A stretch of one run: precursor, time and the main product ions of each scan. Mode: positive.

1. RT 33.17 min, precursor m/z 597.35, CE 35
{578.85, 999};{311.12, 757};{312.10, 558};{306.08, 429};{240.16, 382};{579.79, 373};{363.16, 356};{257.07, 325};{327.25, 290};{345.01, 285};
{239.17, 282};{321.20, 246};{328.24, 240};{577.97, 199};{258.10, 182};{346.01, 182};{435.25, 179};{238.54, 176}

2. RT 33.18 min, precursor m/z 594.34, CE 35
{577.43, 999};{310.13, 750};{238.16, 418};{256.11, 353};{344.20, 298};{362.09, 293};{326.16, 270};{237.37, 167};{578.12, 163};{343.58, 147};
{303.72, 146};{360.97, 140};{559.78, 131};{309.52, 110};{433.24, 105};{322.95, 98};{549.37, 79};{325.26, 78}

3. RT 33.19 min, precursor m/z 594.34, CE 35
{309.17, 999};{577.05, 834};{342.64, 758};{576.37, 745};{255.00, 710};{236.96, 697};{360.94, 487};{325.09, 436};{288.20, 435};{326.95, 430};
{562.16, 260};{549.68, 258};{577.79, 256};{571.66, 235};{468.67, 232};{544.18, 211};{215.22, 200};{495.18, 185}

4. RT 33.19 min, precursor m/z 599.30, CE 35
{308.96, 999};{310.03, 736};{295.16, 644};{325.22, 503};{324.16, 502};{294.13, 471};{497.21, 333};{381.23, 298};{439.35, 292};{352.20, 287};
{279.09, 235};{496.11, 227};{380.20, 213};{353.25, 186};{187.80, 175};{438.33, 173};{278.05, 137};{232.19, 133}

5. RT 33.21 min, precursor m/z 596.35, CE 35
{310.15, 999};{311.25, 634};{238.08, 616};{577.87, 602};{344.05, 548};{256.00, 525};{239.13, 506};{327.26, 409};{578.67, 371};{362.27, 359};
{326.18, 354};{345.09, 337};{577.12, 337};{361.49, 267};{257.17, 256};{328.17, 232};{363.10, 221};{237.37, 170}

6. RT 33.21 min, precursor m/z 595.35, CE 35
{310.23, 999};{577.64, 874};{576.64, 430};{343.78, 429};{238.12, 425};{256.15, 338};{326.24, 332};{361.99, 292};{255.24, 235};{309.22, 213};
{361.00, 183};{327.95, 118};{325.18, 116};{237.24, 115};{342.94, 103};{289.32, 99};{304.10, 79};{490.17, 72}

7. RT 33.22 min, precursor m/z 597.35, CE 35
{578.87, 999};{312.09, 631};{240.10, 587};{311.15, 511};{321.15, 473};{306.13, 441};{579.52, 424};{346.04, 412};{580.15, 395};{238.89, 363};
{362.94, 327};{493.08, 320};{305.02, 316};{578.00, 303};{328.12, 300};{327.16, 287};{377.29, 275};{257.01, 237}

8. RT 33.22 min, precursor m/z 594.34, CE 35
{576.24, 999};{237.23, 671};{309.19, 531};{361.21, 481};{325.16, 439};{326.97, 352};{254.98, 305};{577.12, 252};{360.49, 232};{343.21, 189};
{531.81, 188};{202.33, 135};{288.11, 124};{459.92, 121};{207.14, 119};{488.98, 117};{585.31, 115};{461.38, 105}

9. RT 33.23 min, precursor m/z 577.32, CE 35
{561.44, 999};{533.39, 438};{548.54, 330};{566.36, 321};{500.70, 313};{534.64, 306};{495.15, 281};{562.68, 235};{433.68, 230};{516.29, 229};
{491.29, 191};{525.17, 189};{166.29, 188};{255.25, 183};{495.98, 159};{454.76, 158};{350.52, 145};{439.48, 135}

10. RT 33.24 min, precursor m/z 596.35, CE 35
{310.22, 999};{311.15, 878};{577.45, 691};{238.16, 542};{239.11, 485};{361.83, 469};{344.03, 457};{256.06, 438};{578.86, 420};{327.13, 316};
{326.17, 309};{257.02, 294};{362.91, 288};{345.07, 285};{327.88, 279};{237.45, 236};{309.33, 208};{328.82, 191}

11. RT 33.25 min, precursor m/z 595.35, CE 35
{577.73, 999};{310.14, 602};{238.06, 517};{576.50, 340};{326.24, 328};{361.85, 306};{256.06, 274};{309.13, 257};{255.01, 201};{344.11, 181};
{237.26, 161};{559.88, 157};{343.15, 151};{328.22, 136};{577.11, 120};{324.95, 118};{319.46, 98};{327.36, 91}

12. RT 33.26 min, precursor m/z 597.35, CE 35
{579.78, 999};{312.17, 824};{578.68, 763};{311.11, 643};{305.99, 529};{240.18, 481};{364.06, 420};{239.06, 397};{363.10, 375};{290.99, 365};
{257.18, 364};{327.17, 345};{345.07, 322};{346.12, 310};{330.05, 255};{328.19, 248};{321.29, 214};{551.50, 213}

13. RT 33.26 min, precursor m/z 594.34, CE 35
{576.26, 999};{237.01, 933};{309.19, 733};{326.78, 618};{576.99, 472};{255.15, 435};{343.07, 407};{549.30, 329};{360.99, 270};{342.09, 244};
{381.88, 235};{308.39, 196};{548.39, 194};{325.41, 178};{324.67, 161};{552.53, 142};{351.53, 126};{307.22, 112}

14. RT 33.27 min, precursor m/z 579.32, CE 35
{534.02, 999};{561.55, 872};{503.41, 335};{323.46, 285};{467.37, 243};{248.54, 235};{488.60, 230};{545.37, 225};{384.26, 210};{380.31, 202};
{534.66, 202};{435.22, 198};{366.23, 191};{554.04, 186};{535.41, 186};{240.17, 185};{221.19, 184};{333.13, 173}

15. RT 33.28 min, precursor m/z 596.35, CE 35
{310.24, 999};{577.88, 866};{238.06, 609};{311.22, 496};{256.18, 489};{239.09, 440};{327.19, 330};{345.04, 322};{344.07, 320};{326.33, 291};
{362.00, 287};{578.88, 277};{363.07, 253};{327.94, 235};{257.04, 211};{255.45, 176};{577.16, 148};{328.99, 143}

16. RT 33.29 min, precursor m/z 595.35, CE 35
{577.61, 999};{310.22, 609};{238.09, 479};{256.14, 366};{326.24, 363};{309.55, 262};{343.52, 229};{362.12, 216};{344.20, 174};{255.43, 131};
{550.41, 130};{361.21, 109};{325.61, 108};{327.94, 95};{497.32, 76};{423.44, 69};{506.35, 65};{426.88, 64}

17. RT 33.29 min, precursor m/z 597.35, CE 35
{579.63, 999};{312.34, 635};{240.09, 390};{257.98, 379};{305.91, 361};{311.67, 350};{328.23, 348};{363.97, 281};{580.28, 252};{346.19, 245};
{578.55, 227};{345.52, 204};{239.08, 193};{329.76, 181};{256.97, 178};{493.24, 158};{377.12, 146};{349.36, 137}

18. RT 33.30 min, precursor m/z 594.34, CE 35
{576.69, 999};{309.08, 652};{549.24, 583};{237.01, 574};{255.04, 304};{342.97, 268};{325.30, 246};{361.02, 214};{548.54, 194};{575.53, 160};
{326.85, 87};{550.52, 72};{236.10, 65};{475.73, 62};{577.36, 60};{464.31, 59};{495.11, 58};{308.15, 58}

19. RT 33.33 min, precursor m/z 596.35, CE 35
{311.05, 999};{578.38, 900};{239.22, 718};{256.96, 661};{345.09, 524};{362.85, 481};{310.24, 351};{551.32, 326};{579.17, 268};{552.46, 229};
{238.13, 217};{550.18, 206};{327.31, 189};{326.65, 178};{346.84, 166};{344.18, 165};{397.40, 151};{384.73, 142}

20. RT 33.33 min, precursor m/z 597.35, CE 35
{579.80, 999};{312.27, 421};{364.03, 241};{240.11, 218};{328.17, 214};{239.21, 160};{257.57, 134};{578.99, 124};{588.12, 109};{311.58, 96};
{291.19, 92};{552.26, 88};{365.37, 86};{345.81, 85};{329.18, 80};{561.19, 77};{327.14, 72};{494.89, 66}

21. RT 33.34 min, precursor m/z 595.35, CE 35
{310.03, 999};{577.51, 843};{344.11, 400};{238.04, 322};{361.86, 299};{326.27, 228};{327.93, 213};{256.04, 203};{551.32, 181};{550.48, 178};
{576.51, 177};{255.40, 140};{523.37, 118};{218.65, 110};{333.44, 103};{531.46, 96};{400.18, 95};{586.45, 93}

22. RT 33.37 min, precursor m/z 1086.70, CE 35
{1004.16, 999};{1012.73, 523};{728.83, 463};{753.49, 332};{454.39, 319};{623.36, 309};{1056.39, 283};{1070.29, 264};{610.57, 236};{668.31, 226};
{752.53, 210};{871.70, 198};{1001.65, 192};{941.69, 70};{940.72, 58};{349.26, 54}

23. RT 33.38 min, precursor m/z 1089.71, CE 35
{1071.59, 999};{516.42, 301};{650.30, 286};{923.80, 258};{761.46, 233};{699.33, 192};{933.49, 191};{955.87, 174};{794.98, 139};{1012.58, 135};
{998.83, 100};{891.01, 97};{1013.81, 77};{870.60, 76};{986.16, 76};{564.53, 76};{875.20, 75};{1035.64, 48}

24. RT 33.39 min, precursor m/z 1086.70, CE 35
{760.17, 999};{1042.47, 899};{984.97, 823};{761.72, 743};{901.40, 630};{921.09, 519};{1000.07, 391};{514.10, 366};{999.05, 349};{798.39, 255};
{1087.07, 224};{470.11, 175};{734.23, 119};{775.62, 119}

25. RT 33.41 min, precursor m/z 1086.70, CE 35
{911.03, 999};{983.33, 560};{1003.59, 559};{769.68, 515};{735.29, 490};{953.71, 449};{1043.84, 399};{1025.68, 386};{902.01, 373};{832.47, 348};
{1024.98, 304};{936.33, 292};{909.62, 280};{990.29, 280};{1000.40, 252};{433.09, 246};{1044.48, 231};{863.64, 214}

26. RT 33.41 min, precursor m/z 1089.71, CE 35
{1071.79, 999};{969.68, 676};{1004.82, 553};{1045.56, 521};{944.09, 500};{947.65, 374};{985.42, 356};{920.50, 330};{1001.80, 253};{1026.82, 253};
{860.79, 253};{1044.90, 245};{1012.66, 209};{418.38, 191};{1090.10, 142};{719.72, 136};{996.81, 109};{517.22, 92}

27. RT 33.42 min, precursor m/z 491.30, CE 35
{256.04, 999};{255.17, 274};{238.15, 140};{311.68, 118};{399.82, 97};{433.35, 64};{289.12, 61};{254.42, 54};{310.50, 49};{366.18, 46};
{329.02, 45};{398.96, 39};{237.01, 36};{329.94, 34};{473.33, 32};{444.89, 29};{447.41, 27};{428.24, 26}

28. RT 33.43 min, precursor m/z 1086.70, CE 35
{1072.29, 999};{640.54, 849};{1002.11, 716};{1024.19, 438};{884.43, 384};{728.54, 330};{351.26, 308};{746.71, 288};{519.36, 232};{957.70, 220};
{603.31, 215};{793.95, 213};{1070.32, 212};{495.72, 212};{998.67, 177};{1010.56, 150};{730.54, 120};{1069.36, 114}

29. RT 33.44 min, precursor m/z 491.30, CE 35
{255.05, 999};{256.00, 841};{254.15, 244};{398.86, 152};{311.03, 147};{237.15, 131};{238.17, 115};{399.79, 110};{310.19, 96};{311.94, 85};
{328.99, 68};{328.14, 47};{397.96, 41};{433.36, 31};{289.17, 27};{329.88, 26};{149.04, 25};{218.63, 23}

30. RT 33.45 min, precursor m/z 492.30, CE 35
{257.03, 999};{255.89, 429};{434.31, 160};{239.22, 158};{290.11, 148};{400.25, 126};{312.97, 81};{238.35, 78};{400.99, 72};{330.94, 69};
{474.34, 57};{360.15, 56};{366.72, 55};{311.61, 54};{171.22, 41};{348.61, 39};{404.31, 36};{329.72, 35}

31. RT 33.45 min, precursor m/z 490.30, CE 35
{255.13, 999};{254.43, 476};{237.15, 180};{310.35, 103};{365.30, 100};{399.10, 81};{288.21, 77};{398.43, 67};{432.37, 50};{427.17, 47};
{472.42, 46};{346.99, 36};{148.87, 34};{474.21, 31};{402.49, 30};{445.23, 30};{308.74, 29};{290.20, 27}

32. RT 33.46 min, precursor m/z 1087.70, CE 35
{1045.27, 999};{696.77, 658};{617.97, 633};{877.98, 562};{843.36, 509};{738.63, 496};{762.62, 376};{939.70, 351};{676.58, 321};{885.59, 214};
{743.75, 203};{996.73, 190};{987.83, 178};{511.23, 128}

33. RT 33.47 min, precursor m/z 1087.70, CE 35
{817.41, 999};{513.41, 696};{1061.75, 463};{558.61, 411};{1011.41, 389};{1000.64, 320};{1070.49, 293};{965.91, 290};{1043.81, 251};{654.60, 244};
{359.14, 237};{895.36, 236};{778.66, 235};{736.66, 216};{761.37, 213};{941.62, 184};{523.21, 153};{543.65, 152}

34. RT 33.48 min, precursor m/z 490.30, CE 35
{256.05, 999};{257.13, 604};{255.30, 242};{399.84, 149};{311.86, 141};{238.17, 118};{400.84, 96};{239.22, 76};{254.51, 71};{329.79, 69};
{312.81, 63};{311.02, 62};{399.14, 58};{434.31, 41};{149.99, 36};{328.92, 31};{290.16, 27};{237.27, 27}

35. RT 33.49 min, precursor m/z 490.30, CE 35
{256.12, 999};{255.09, 271};{238.16, 162};{399.87, 120};{311.04, 97};{433.28, 79};{289.29, 76};{311.83, 75};{366.13, 53};{330.09, 53};
{473.32, 51};{329.20, 38};{447.28, 35};{328.50, 34};{359.25, 33};{348.19, 31};{237.27, 31};{150.20, 28}

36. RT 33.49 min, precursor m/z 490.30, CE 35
{255.01, 999};{254.26, 328};{237.14, 197};{398.67, 192};{310.80, 105};{472.17, 103};{426.97, 78};{328.36, 65};{365.22, 48};{445.55, 47};
{411.12, 46};{310.03, 34};{329.23, 33};{425.65, 28};{165.26, 25};{346.94, 23};{218.63, 23};{409.01, 22}

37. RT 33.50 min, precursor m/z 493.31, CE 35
{258.10, 999};{435.24, 703};{257.08, 439};{291.15, 415};{361.25, 231};{256.16, 165};{240.17, 164};{401.65, 142};{239.09, 130};{475.46, 123};
{434.18, 119};{312.90, 103};{171.17, 87};{290.20, 78};{331.86, 74};{368.20, 71};{474.41, 68};{313.87, 61}

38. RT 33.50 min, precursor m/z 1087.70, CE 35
{791.54, 999};{1020.66, 741};{514.38, 740};{888.17, 668};{744.90, 620};{907.32, 613};{1013.41, 576};{1057.98, 487};{976.71, 481};{1043.63, 436};
{1056.58, 383};{921.06, 346};{1071.47, 290};{755.25, 284};{798.35, 281};{780.15, 275};{1044.80, 254};{458.06, 228}

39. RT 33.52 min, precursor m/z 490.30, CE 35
{256.09, 999};{257.02, 584};{255.22, 266};{399.80, 151};{311.68, 146};{238.12, 116};{312.73, 110};{400.78, 101};{239.14, 82};{329.79, 72};
{310.68, 64};{434.32, 54};{399.02, 42};{330.87, 37};{290.07, 29};{289.16, 27};{150.00, 26};{291.12, 26}

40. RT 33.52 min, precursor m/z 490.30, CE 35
{256.02, 999};{255.22, 339};{238.11, 184};{399.69, 144};{254.34, 107};{433.38, 94};{237.00, 74};{311.69, 71};{310.58, 62};{289.23, 58};
{473.33, 46};{329.75, 46};{398.63, 41};{329.04, 37};{445.53, 33};{472.51, 31};{366.18, 29};{149.15, 28}

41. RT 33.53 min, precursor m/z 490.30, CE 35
{255.10, 999};{254.06, 176};{398.96, 131};{237.13, 124};{310.82, 121};{472.03, 81};{328.90, 72};{427.07, 43};{365.12, 35};{310.04, 30};
{432.33, 27};{398.26, 27};{288.00, 25};{382.56, 24};{150.10, 23};{236.18, 22}

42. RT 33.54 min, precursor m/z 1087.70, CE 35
{1014.98, 999};{1056.95, 421};{690.74, 420};{861.48, 372};{515.37, 369};{923.93, 362};{988.74, 362};{753.76, 311};{779.39, 311};{987.87, 289};
{514.43, 261};{1012.52, 252};{517.24, 222};{907.23, 217};{390.66, 214};{520.01, 198};{761.72, 197};{933.56, 194}

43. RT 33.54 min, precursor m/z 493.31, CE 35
{258.10, 999};{435.30, 506};{291.12, 391};{257.12, 338};{240.22, 185};{401.70, 171};{361.32, 154};{405.16, 153};{475.24, 152};{313.50, 109};
{332.06, 83};{434.67, 79};{171.10, 74};{484.11, 69};{256.28, 61};{331.10, 57};{449.32, 48};{430.25, 47}

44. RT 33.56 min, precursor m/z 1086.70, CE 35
{936.23, 999};{935.26, 841};{937.27, 625};{610.54, 427};{934.39, 405};{611.50, 370};{609.51, 279};{448.48, 262};{447.48, 259};{750.96, 247};
{449.46, 211};{751.82, 200};{750.07, 191};{612.53, 168};{629.45, 167};{446.43, 166};{938.26, 164};{749.06, 146}

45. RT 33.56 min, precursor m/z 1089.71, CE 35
{1013.56, 999};{987.78, 459};{938.15, 416};{1071.40, 332};{762.69, 314};{743.59, 260};{618.34, 250};{903.27, 215};{911.40, 206};{887.29, 186};
{795.22, 181};{798.24, 151};{1027.88, 147};{894.48, 145};{985.72, 145};{615.23, 142};{721.79, 132};{906.97, 132}

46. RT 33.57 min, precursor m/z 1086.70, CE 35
{1068.71, 999};{760.67, 707};{1024.61, 610};{1013.31, 493};{819.77, 490};{779.31, 438};{941.38, 422};{919.62, 403};{1011.26, 401};{433.27, 365};
{447.25, 360};{376.36, 258};{506.10, 254};{1012.03, 240};{341.19, 180};{1042.94, 160};{1069.46, 159};{734.39, 154}

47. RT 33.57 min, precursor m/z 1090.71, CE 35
{1014.80, 999};{1027.25, 330};{1013.92, 320};{839.94, 280};{631.04, 250};{1001.68, 229};{427.09, 209};{500.99, 208};{768.63, 179};{477.42, 166};
{434.43, 150};{816.24, 147};{940.22, 147};{1071.81, 147};{613.88, 141};{988.40, 139};{338.23, 136};{721.43, 131}

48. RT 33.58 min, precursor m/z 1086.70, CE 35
{523.17, 999};{701.12, 968};{778.45, 808};{1009.67, 752};{949.87, 544};{760.01, 533};{1042.90, 504};{736.89, 477};{1008.70, 472};{940.75, 459};
{936.81, 439};{734.30, 399};{447.92, 351};{979.82, 321};{953.41, 315};{569.70, 293};{716.20, 293};{612.67, 291}

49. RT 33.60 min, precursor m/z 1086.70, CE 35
{936.20, 999};{935.19, 770};{937.26, 671};{610.44, 371};{611.41, 328};{448.47, 274};{934.20, 241};{447.45, 238};{612.43, 226};{938.29, 223};
{609.51, 190};{750.20, 186};{628.38, 154};{751.09, 151};{446.55, 145};{449.49, 136};{608.64, 135};{702.44, 134}

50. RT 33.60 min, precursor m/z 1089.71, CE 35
{1013.57, 999};{1051.91, 356};{984.82, 263};{1028.69, 223};{781.21, 141};{1072.24, 138};{1014.76, 136};{1045.59, 136};{1001.79, 127};{952.06, 117};
{734.80, 110};{433.42, 104};{998.75, 101};{991.45, 98};{987.47, 96};{1027.58, 89};{1050.84, 86};{458.35, 84}

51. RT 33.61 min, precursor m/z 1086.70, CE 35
{941.50, 999};{761.61, 872};{1069.22, 811};{985.46, 796};{1011.70, 676};{878.93, 487};{1010.11, 475};{523.25, 467};{885.53, 418};{949.57, 409};
{654.51, 393};{1002.41, 358};{516.73, 320};{796.73, 276};{1040.91, 268};{935.31, 260};{717.57, 246};{698.53, 225}

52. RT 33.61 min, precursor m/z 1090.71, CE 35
{988.68, 999};{1014.37, 975};{658.71, 599};{1013.72, 507};{999.51, 472};{539.92, 432};{518.20, 399};{937.52, 399};{1072.58, 366};{929.78, 356};
{612.20, 336};{939.43, 331};{703.60, 312};{1044.58, 282};{943.61, 269};{1018.48, 259};{412.03, 253};{1030.61, 240}

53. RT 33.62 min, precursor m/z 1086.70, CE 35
{1009.51, 999};{767.93, 525};{778.52, 503};{691.72, 501};{933.55, 498};{1022.65, 473};{517.45, 391};{796.58, 311};{523.12, 298};{794.78, 278};
{940.98, 276};{1023.56, 267};{606.24, 245};{1011.41, 233};{448.50, 224};{339.31, 221};{980.75, 215};{428.36, 214}

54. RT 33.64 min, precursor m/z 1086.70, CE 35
{936.24, 999};{935.24, 781};{937.25, 674};{611.50, 428};{610.50, 419};{448.51, 297};{938.28, 254};{612.51, 254};{447.50, 239};{751.04, 228};
{609.36, 197};{934.16, 193};{750.05, 165};{446.55, 161};{629.40, 161};{752.04, 157};{449.44, 152};{538.45, 146}

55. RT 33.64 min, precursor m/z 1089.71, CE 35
{1012.56, 999};{1043.49, 777};{1045.40, 673};{1026.85, 605};{965.23, 326};{1071.56, 313};{1037.77, 296};{1013.56, 280};{1014.35, 268};{938.86, 265};
{504.40, 246};{1011.65, 233};{761.76, 222};{987.70, 218};{612.67, 204};{719.72, 202};{338.21, 190};{1004.63, 190}

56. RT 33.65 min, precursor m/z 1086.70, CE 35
{1024.66, 999};{937.97, 352};{742.39, 214};{761.51, 163};{663.76, 146};{731.57, 134};{499.32, 124};{927.22, 120};{817.49, 108};{988.16, 106};
{1041.85, 81};{453.52, 79};{984.88, 69};{519.72, 53};{904.48, 49};{956.46, 40}

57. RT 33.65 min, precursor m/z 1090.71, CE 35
{1026.93, 999};{1014.79, 708};{770.18, 672};{1027.79, 661};{1044.55, 639};{939.35, 532};{1013.58, 490};{932.47, 475};{1012.45, 400};{931.59, 357};
{987.55, 357};{755.85, 338};{798.45, 309};{431.06, 243};{1015.69, 242};{611.39, 229};{809.19, 222};{601.13, 218}

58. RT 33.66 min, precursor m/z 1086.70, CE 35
{1023.69, 999};{1022.68, 754};{1040.42, 595};{963.75, 328};{1007.47, 320};{741.47, 243};{1044.24, 208};{935.58, 198};{940.28, 182};{1039.67, 164};
{800.51, 149};{1010.51, 147};{752.75, 134};{933.01, 127};{1057.68, 123};{609.82, 122};{471.30, 112};{1009.51, 103}

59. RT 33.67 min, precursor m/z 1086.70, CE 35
{936.23, 999};{935.19, 680};{937.28, 632};{610.47, 306};{612.39, 290};{611.43, 246};{448.40, 235};{934.22, 218};{447.48, 215};{938.27, 196};
{609.49, 195};{449.47, 182};{750.94, 149};{446.50, 141};{750.03, 128};{628.33, 126};{539.42, 124};{700.53, 121}

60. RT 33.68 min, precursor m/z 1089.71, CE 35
{1043.50, 999};{1026.70, 520};{1013.83, 517};{1014.91, 281};{457.55, 212};{763.44, 164};{762.67, 160};{1053.31, 118};{705.25, 110};{1057.15, 103};
{1044.92, 103};{719.38, 99};{733.66, 90};{901.70, 81};{735.40, 79};{1064.17, 64};{861.73, 58};{969.25, 56}

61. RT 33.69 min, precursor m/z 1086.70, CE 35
{1024.62, 999};{1041.58, 428};{854.02, 142};{983.54, 135};{1023.90, 119};{971.49, 111};{934.99, 89};{1029.94, 74};{840.62, 69};{795.12, 59};
{760.58, 57};{719.34, 54};{793.48, 49};{758.41, 46};{911.01, 43};{611.52, 43};{1009.69, 41};{743.67, 40}

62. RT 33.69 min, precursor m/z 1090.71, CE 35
{1044.50, 999};{1014.86, 465};{1072.74, 224};{1027.68, 144};{887.15, 131};{1022.30, 110};{958.42, 95};{1001.73, 81};{1013.67, 81};{594.02, 70};
{676.51, 60};{701.85, 58};{988.59, 52};{782.15, 51};{815.65, 45};{967.63, 39};{1026.84, 37};{940.92, 32}

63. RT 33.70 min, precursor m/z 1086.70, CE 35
{1023.64, 999};{1040.55, 453};{1028.68, 143};{762.34, 128};{919.57, 118};{1009.64, 88};{651.43, 67};{778.18, 59};{690.51, 57};{653.41, 54};
{377.10, 48};{872.98, 47};{884.83, 43};{789.10, 42};{760.27, 42};{860.65, 36};{1068.59, 35};{776.78, 34}

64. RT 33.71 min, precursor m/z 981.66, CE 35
{831.21, 999};{645.33, 880};{628.39, 873};{646.18, 831};{647.21, 706};{832.18, 646};{629.37, 599};{830.35, 535};{627.50, 506};{829.58, 484};
{644.35, 429};{648.16, 421};{626.69, 419};{465.40, 400};{464.34, 394};{466.46, 363};{814.35, 356};{634.36, 346}

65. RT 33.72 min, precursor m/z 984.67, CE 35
{334.22, 999};{819.18, 921};{940.27, 665};{409.14, 612};{671.52, 602};{797.77, 586};{788.84, 428};{941.37, 424};{966.57, 382};{490.77, 369};
{516.21, 343};{525.64, 331};{477.59, 302};{693.28, 300};{701.07, 298};{646.59, 293};{511.52, 292};{954.84, 280}

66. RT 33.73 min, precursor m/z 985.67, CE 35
{852.30, 999};{952.41, 633};{821.80, 558};{513.63, 520};{873.57, 476};{818.74, 432};{652.19, 394};{630.51, 350};{934.22, 340};{900.76, 333};
{558.89, 323};{514.55, 310};{806.83, 307};{412.48, 301};{911.28, 300};{967.47, 292};{815.55, 290};{515.35, 287}

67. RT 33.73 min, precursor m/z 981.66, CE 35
{836.44, 999};{450.89, 544};{964.58, 456};{523.13, 394};{459.39, 345};{831.83, 339};{893.66, 332};{565.82, 258};{835.38, 256};{937.57, 248};
{830.50, 247};{470.29, 229};{907.33, 217};{698.26, 212};{946.39, 205};{482.48, 198};{334.28, 196};{429.95, 191}

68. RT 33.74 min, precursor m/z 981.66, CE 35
{963.20, 999};{964.30, 586};{341.57, 539};{937.55, 459};{962.09, 422};{429.92, 421};{641.14, 417};{865.71, 413};{649.67, 412};{830.50, 395};
{513.33, 376};{302.04, 373};{767.44, 366};{876.42, 356};{834.78, 355};{464.61, 343};{610.13, 325};{949.17, 310}

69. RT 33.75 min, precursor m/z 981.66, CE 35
{831.23, 999};{832.25, 600};{830.22, 596};{645.24, 583};{646.19, 577};{629.43, 571};{647.14, 563};{627.54, 500};{628.45, 458};{466.45, 345};
{465.39, 306};{833.26, 279};{829.40, 274};{648.17, 217};{464.41, 211};{634.27, 206};{467.46, 202};{630.42, 188}

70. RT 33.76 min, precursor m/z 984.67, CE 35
{817.01, 999};{508.62, 537};{834.71, 451};{843.70, 410};{937.37, 353};{795.08, 329};{628.33, 281};{833.59, 277};{966.19, 233};{514.50, 233};
{920.95, 210};{901.16, 185};{891.44, 179};{504.22, 167};{420.01, 159};{537.39, 157};{676.08, 152};{653.42, 142}

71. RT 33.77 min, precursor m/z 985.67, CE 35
{967.67, 999};{630.80, 547};{912.13, 289};{401.59, 272};{909.08, 231};{834.35, 190};{517.38, 170};{782.76, 154};{904.37, 150};{792.36, 129};
{801.46, 108};{704.60, 100};{707.50, 98};{816.70, 97};{729.57, 93};{501.03, 90};{513.39, 85};{504.29, 84}

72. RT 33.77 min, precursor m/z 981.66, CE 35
{830.43, 999};{831.29, 735};{668.28, 595};{964.58, 555};{691.54, 480};{832.49, 467};{489.64, 434};{673.94, 429};{670.68, 384};{660.07, 367};
{512.31, 341};{816.24, 339};{906.52, 338};{910.73, 335};{450.34, 327};{938.63, 319};{897.33, 280};{815.16, 280}

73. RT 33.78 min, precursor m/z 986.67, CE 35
{941.63, 999};{836.22, 831};{630.37, 719};{468.53, 665};{968.51, 655};{514.34, 643};{518.23, 595};{902.38, 528};{800.56, 495};{873.63, 479};
{450.52, 477};{433.45, 473};{773.16, 473};{513.33, 458};{602.62, 447};{516.07, 417};{452.26, 414};{616.42, 398}

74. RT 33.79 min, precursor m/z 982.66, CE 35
{832.30, 999};{831.24, 777};{833.31, 593};{629.51, 515};{628.51, 455};{630.46, 391};{647.21, 336};{648.19, 269};{830.22, 266};{466.43, 257};
{465.38, 236};{646.47, 204};{645.17, 182};{645.84, 174};{467.45, 173};{448.41, 171};{631.45, 160};{627.45, 153}

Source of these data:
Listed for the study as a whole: Medicago truncatula, blank sample
Mass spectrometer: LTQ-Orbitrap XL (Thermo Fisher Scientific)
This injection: treatment: 13C-labeled; tissue: shoot; cultivar: Jemalong A17; organism: Medicago truncatula
Study: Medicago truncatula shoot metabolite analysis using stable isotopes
